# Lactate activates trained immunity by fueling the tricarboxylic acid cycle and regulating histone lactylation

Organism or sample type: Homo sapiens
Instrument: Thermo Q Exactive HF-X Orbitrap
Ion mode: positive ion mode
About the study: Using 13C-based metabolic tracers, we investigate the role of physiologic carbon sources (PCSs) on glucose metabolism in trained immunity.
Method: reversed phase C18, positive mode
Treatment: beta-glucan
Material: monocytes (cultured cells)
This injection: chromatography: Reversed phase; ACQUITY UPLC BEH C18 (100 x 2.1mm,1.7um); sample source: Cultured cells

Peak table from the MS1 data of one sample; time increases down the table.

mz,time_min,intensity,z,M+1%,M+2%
103.9758,5.66,4.7e3,-,-,-
152.0164,5.69,3.2e4,-,-,-
123.0032,5.69,9.9e3,-,-,-
151.1117,5.72,3.8e4,-,-,-
133.1012,5.72,2.4e4,-,-,-
88.0828,5.74,3.0e4,-,-,-
131.0856,5.74,1.6e4,-,-,-
132.9662,5.74,1.0e4,-,-,-
149.0448,5.78,4.3e4,-,-,-
149.0597,5.78,2.9e4,-,-,-
157.0858,5.78,8.3e3,-,-,-
73.0759,5.78,5.6e3,-,-,-
125.0961,5.81,8.2e4,-,-,-
158.1539,5.81,7.6e4,-,-,-
97.1012,5.81,3.4e4,-,-,-
158.9630,5.81,5.2e3,-,-,-
131.9505,5.83,2.6e5,-,-,-
101.0961,5.83,2.2e5,-,-,-
88.0836,5.83,2.7e4,-,-,-
140.0818,5.83,1.1e4,-,-,-
143.1179,5.83,8.5e3,-,-,-
122.9748,5.83,5.8e3,-,-,-
70.9418,5.83,5.4e3,-,-,-
130.9792,5.83,4.5e3,-,-,-
134.9586,5.87,2.9e5,-,-,-
119.0855,5.87,4.2e4,-,-,-
130.0651,5.87,2.8e4,-,-,-
140.9525,5.87,2.4e4,-,-,-
100.1120,5.87,2.0e4,-,-,-
153.0739,5.87,5.4e3,-,-,-
156.1383,5.87,5.2e3,-,-,-
109.1012,5.90,2.0e5,-,-,-
155.1066,5.90,1.1e5,1,9,-
83.0855,5.90,7.5e4,1,8,-
88.0805,5.90,2.4e4,-,-,-
153.0406,5.93,8.6e3,-,-,-
149.0710,5.93,5.4e3,-,-,-
87.0998,5.93,4.5e3,-,-,-
143.0339,5.96,5.3e4,-,-,-
130.1227,5.99,4.0e4,-,-,-
141.9646,5.99,6.5e3,-,-,-
102.0117,5.99,5.1e3,-,-,-
131.9613,6.02,1.8e5,-,-,-
107.0703,6.02,4.4e3,-,-,-
105.9640,6.05,9.8e3,-,-,-
87.0253,6.05,5.8e3,-,-,-
142.1227,6.08,2.5e4,-,-,-
139.0502,6.08,1.0e4,-,-,-
91.9481,6.08,5.2e3,-,-,-
131.9614,6.11,2.0e5,-,-,-
88.0904,6.11,1.7e4,-,-,-
157.0857,6.11,1.1e4,-,-,-
141.1274,6.11,1.1e4,-,-,-
93.0432,6.11,9.4e3,-,-,-
124.0587,6.11,6.4e3,-,-,-
155.0298,6.11,6.0e3,-,-,-
120.9802,6.14,1.3e4,-,-,-
84.9458,6.14,6.8e3,-,-,-
129.0699,6.17,3.7e4,-,-,-
88.0832,6.17,2.9e4,-,-,-
134.9622,6.17,8.6e3,-,-,-
92.9484,6.17,5.0e3,-,-,-
88.0706,6.20,2.1e4,-,-,-
138.0662,6.20,5.8e3,-,-,-
90.9477,6.23,1.9e5,-,-,-
153.0910,6.23,9.4e4,-,-,-
93.0699,6.23,7.0e4,-,-,-
111.0805,6.23,4.2e4,-,-,-
138.0549,6.23,2.1e4,-,-,-
148.9735,6.23,1.3e4,-,-,-
151.9700,6.23,5.5e3,-,-,-
88.1314,6.26,2.5e4,-,-,-
73.0659,6.26,2.0e4,-,-,-
157.0858,6.26,1.1e4,-,-,-
91.9402,6.26,6.3e3,-,-,-
157.0487,6.26,5.2e3,-,-,-
74.0600,6.29,2.1e5,-,-,-
109.0648,6.29,2.5e4,-,-,-
143.1179,6.29,6.0e3,-,-,-
149.9974,6.32,2.5e5,-,-,-
125.0961,6.32,1.6e5,-,-,-
143.1067,6.32,1.5e5,-,-,-
118.9790,6.32,1.1e5,-,-,-
97.1012,6.32,5.4e4,-,-,-
154.1226,6.32,1.7e4,-,-,-
140.0341,6.35,8.9e3,-,-,-
117.0910,6.38,4.4e5,-,-,-
155.1066,6.38,2.7e5,1,8,-
137.0961,6.38,6.6e4,-,-,-
138.0548,6.38,1.9e4,-,-,-
150.0913,6.38,9.9e3,-,-,-
100.9524,6.38,8.3e3,-,-,-
154.0497,6.38,7.5e3,-,-,-
144.0768,6.38,6.0e3,-,-,-
138.9536,6.38,5.5e3,-,-,-
137.9642,6.38,4.4e3,-,-,-
150.9688,6.41,1.9e5,-,-,-
88.0707,6.41,2.6e4,-,-,-
102.0117,6.41,5.8e3,-,-,-
73.0636,6.44,1.9e4,-,-,-
158.9630,6.44,6.7e3,-,-,-
157.0172,6.44,6.2e3,-,-,-
114.0639,6.44,5.8e3,-,-,-
93.0573,6.47,2.1e5,1,7,-
138.0662,6.47,5.6e3,-,-,-
131.1179,6.47,4.9e3,-,-,-
153.0739,6.50,5.4e3,-,-,-
134.9586,6.53,3.7e5,-,-,-
101.0084,6.53,2.5e5,-,-,-
154.9646,6.53,6.6e4,-,-,-
149.9530,6.53,2.8e4,-,-,-
125.0265,6.53,1.4e4,-,-,-
152.1070,6.53,1.2e4,-,-,-
88.0706,6.56,2.7e4,-,-,-
139.0501,6.56,1.2e4,-,-,-
138.0913,6.56,7.7e3,-,-,-
151.0866,6.56,6.0e3,-,-,-
88.9683,6.59,1.1e5,-,-,-
88.0217,6.59,9.6e4,-,-,-
120.0478,6.59,6.6e3,-,-,-
135.0553,6.59,5.2e3,-,-,-
88.0194,6.62,4.9e4,-,-,-
138.0549,6.62,2.1e4,-,-,-
120.9430,6.62,2.0e4,-,-,-
88.1323,6.62,1.9e4,-,-,-
142.9494,6.62,1.5e4,-,-,-
122.9384,6.62,9.2e3,-,-,-
155.0313,6.62,5.6e3,-,-,-
96.9626,6.62,5.0e3,-,-,-
90.0372,6.62,4.8e3,-,-,-
88.0788,6.65,2.0e4,-,-,-
83.9298,6.65,5.2e3,-,-,-
157.1223,6.68,4.5e4,-,-,-
88.0904,6.68,1.8e4,-,-,-
135.9620,6.68,1.0e4,-,-,-
151.9702,6.68,5.9e3,-,-,-
131.0896,6.68,4.9e3,-,-,-
131.9614,6.71,2.5e5,-,-,-
88.9524,6.71,4.5e4,-,-,-
88.0606,6.71,1.4e4,-,-,-
159.0132,6.71,4.7e3,-,-,-
73.0677,6.74,7.1e3,-,-,-
116.9481,6.74,6.9e3,-,-,-
128.9561,6.74,5.1e3,-,-,-
136.9541,6.77,1.5e5,-,-,-
102.9702,6.77,8.3e4,-,-,-
137.0961,6.77,4.9e4,-,-,-
149.9529,6.77,3.3e4,-,-,-
149.0961,6.77,3.0e4,-,-,-
88.0832,6.77,2.9e4,-,-,-
156.9622,6.77,1.0e4,-,-,-
134.9384,6.77,8.5e3,-,-,-
101.0709,6.77,6.5e3,-,-,-
96.0889,6.77,4.4e3,-,-,-
144.1383,6.80,1.9e5,-,-,-
106.9637,6.80,1.4e5,-,-,-
105.0335,6.80,5.8e4,-,-,-
97.1012,6.80,3.8e4,-,-,-
139.0498,6.80,9.2e3,-,-,-
86.9733,6.80,6.0e3,-,-,-
143.0339,6.83,4.4e4,-,-,-
156.1383,6.83,9.8e3,-,-,-
154.0496,6.83,6.5e3,-,-,-
151.0753,6.87,6.2e4,-,-,-
88.0705,6.87,3.5e4,-,-,-
133.0648,6.87,2.8e4,-,-,-
145.1011,6.87,7.1e3,-,-,-
108.9411,6.87,6.2e3,-,-,-
128.9638,6.87,5.3e3,-,-,-
99.9351,6.89,6.8e4,-,-,-
140.9526,6.89,3.0e4,-,-,-
117.9457,6.89,2.6e4,-,-,-
150.0914,6.89,6.3e3,-,-,-
77.0385,6.89,5.1e3,-,-,-
152.9692,6.92,1.6e5,-,-,-
139.1118,6.92,1.0e5,-,-,-
149.9719,6.92,6.5e4,-,-,-
108.9592,6.92,5.5e4,-,-,-
135.0804,6.92,4.7e4,-,-,-
101.0346,6.92,7.7e3,-,-,-
131.9614,6.95,2.6e5,-,-,-
74.0600,6.95,2.3e5,-,-,-
125.9862,6.95,1.0e5,-,-,-
135.9564,6.95,8.3e3,-,-,-
149.0233,6.98,1.0e5,-,-,-
83.0216,6.98,8.2e4,-,-,-
144.9920,6.98,2.7e4,-,-,-
110.9567,6.98,1.0e4,-,-,-
118.9638,6.98,9.8e3,-,-,-
116.9481,6.98,9.0e3,-,-,-
156.0767,6.98,6.3e3,-,-,-
107.9598,6.98,5.3e3,-,-,-
145.0472,7.01,6.0e4,-,-,-
88.0605,7.01,1.8e4,-,-,-
144.9481,7.01,1.1e4,-,-,-
157.0481,7.04,6.2e3,-,-,-
120.0478,7.04,5.7e3,-,-,-
115.0938,7.04,4.5e3,-,-,-
98.9613,7.07,4.2e4,-,-,-
131.9753,7.07,3.0e4,-,-,-
